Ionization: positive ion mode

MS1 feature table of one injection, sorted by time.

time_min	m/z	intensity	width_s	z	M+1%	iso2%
15.34	649.373	1.4e1	5	-	-	-
15.34	615.516	1.4e1	4	-	-	-
15.35	101.511	3.8e1	20	-	-	-
15.35	638.586	2.9e1	4	-	-	-
15.35	575.482	2.8e1	5	-	-	-
15.35	625.595	1.9e1	10	-	-	-
15.36	383.250	4.5e1	3	-	-	-
15.36	526.498	3.9e1	3	-	-	-
15.36	621.567	2.7e1	3	-	-	-
15.36	708.632	1.4e1	5	-	-	-
15.37	616.530	3.2e1	9	-	-	-
15.37	515.311	2.2e1	8	-	-	-
15.37	428.283	2.1e1	5	-	-	-
15.37	657.546	1.5e1	5	-	-	-
15.37	620.553	4.9e1	8	-	-	-
15.37	165.992	4.1e1	24	-	-	-
15.37	600.515	2.4e1	5	-	-	-
15.37	611.573	2.0e1	10	-	-	-
15.37	313.896	1.6e1	5	-	-	-
15.38	140.996	7.8e1	11	-	-	-
15.38	558.463	3.2e1	3	-	-	-
15.38	567.524	3.0e1	3	-	-	-
15.38	506.438	2.9e1	9	-	-	-
15.38	505.217	2.5e1	5	-	-	-
15.38	656.564	1.9e1	5	-	-	-
15.39	596.548	3.8e1	4	-	-	-
15.39	337.258	3.0e1	4	-	-	-
15.39	666.625	2.5e1	3	-	-	-
15.39	525.485	2.4e1	5	-	-	-
15.40	568.537	5.1e1	7	-	-	-
15.40	548.474	4.7e1	6	1	57	-
15.40	554.524	4.6e1	15	-	-	-
15.40	531.233	4.1e1	6	-	-	-
15.40	632.566	3.8e1	6	-	-	-
15.40	146.981	3.0e1	9	-	-	-
15.40	628.526	2.9e1	6	-	-	-
15.40	663.611	2.1e1	8	-	-	-
15.40	541.509	1.8e1	3	-	-	-
15.40	675.595	1.6e1	4	-	-	-
15.41	618.556	5.3e1	7	-	-	-
15.41	115.971	4.3e1	5	-	-	-
15.41	638.606	3.3e1	2	-	-	-
15.41	595.559	3.0e1	4	-	-	-
15.41	547.467	2.4e1	3	-	-	-
15.41	467.243	2.4e1	4	-	-	-
15.41	589.494	1.7e1	3	-	-	-
15.41	499.475	1.5e1	3	-	-	-
15.41	712.609	1.4e1	4	-	-	-
15.41	301.130	1.3e1	5	-	-	-
15.42	223.986	3.9e1	6	-	-	-
15.42	607.551	2.7e1	4	-	-	-
15.42	735.408	2.0e1	6	-	-	-
15.42	767.411	1.8e1	6	-	-	-
15.42	608.570	5.7e1	5	-	-	-
15.42	610.580	4.3e1	8	-	-	-
15.42	223.981	3.9e1	11	-	-	-
15.42	775.392	3.4e1	4	-	-	-
15.42	525.475	2.3e1	8	-	-	-
15.42	509.460	2.3e1	8	-	-	-
15.42	314.264	1.9e1	7	-	-	-
15.43	554.517	5.9e1	9	-	-	-
15.43	731.371	2.3e1	5	-	-	-
15.43	661.582	2.2e1	5	-	-	-
15.43	138.982	1.8e1	5	-	-	-
15.44	728.435	2.6e1	5	-	-	-
15.44	156.992	1.5e1	3	-	-	-
15.45	383.258	5.7e1	6	-	-	-
15.45	622.583	5.5e1	4	-	-	-
15.45	634.570	5.1e1	3	-	-	-
15.45	599.368	3.0e1	4	-	-	-
15.45	927.152	2.2e1	7	-	-	-
15.45	555.532	2.0e1	6	-	-	-
15.45	117.965	1.9e1	7	-	-	-
15.46	512.483	5.3e1	7	-	-	-
15.46	534.465	5.0e1	4	-	-	-
15.46	646.575	4.8e1	9	-	-	-
15.46	734.392	3.0e1	6	-	-	-
15.46	100.961	2.0e1	4	-	-	-
15.46	571.442	1.6e1	3	-	-	-
15.47	536.475	6.6e1	8	-	-	-
15.47	644.562	3.6e1	8	1	54	-
15.47	694.582	1.5e1	5	-	-	-
15.48	594.556	6.3e1	5	-	-	-
15.48	588.504	5.1e1	10	-	-	-
15.48	690.630	3.0e1	7	-	-	-
15.48	609.575	2.3e1	2	-	-	-
15.48	661.599	2.0e1	4	-	-	-
15.48	654.549	1.9e1	5	-	-	-
15.48	620.562	5.9e1	4	-	-	-
15.48	648.583	4.1e1	7	-	-	-
15.48	658.580	3.3e1	7	-	-	-
15.48	614.514	2.9e1	6	-	-	-
15.48	535.471	2.5e1	3	-	-	-
15.49	115.968	5.2e1	11	-	-	-
15.49	608.555	4.5e1	6	-	-	-
15.49	664.620	3.4e1	6	-	-	-
15.49	565.507	3.2e1	10	-	-	-
15.49	523.470	2.2e1	7	-	-	-
15.49	700.601	1.9e1	5	-	-	-
15.50	515.338	2.3e1	5	-	-	-
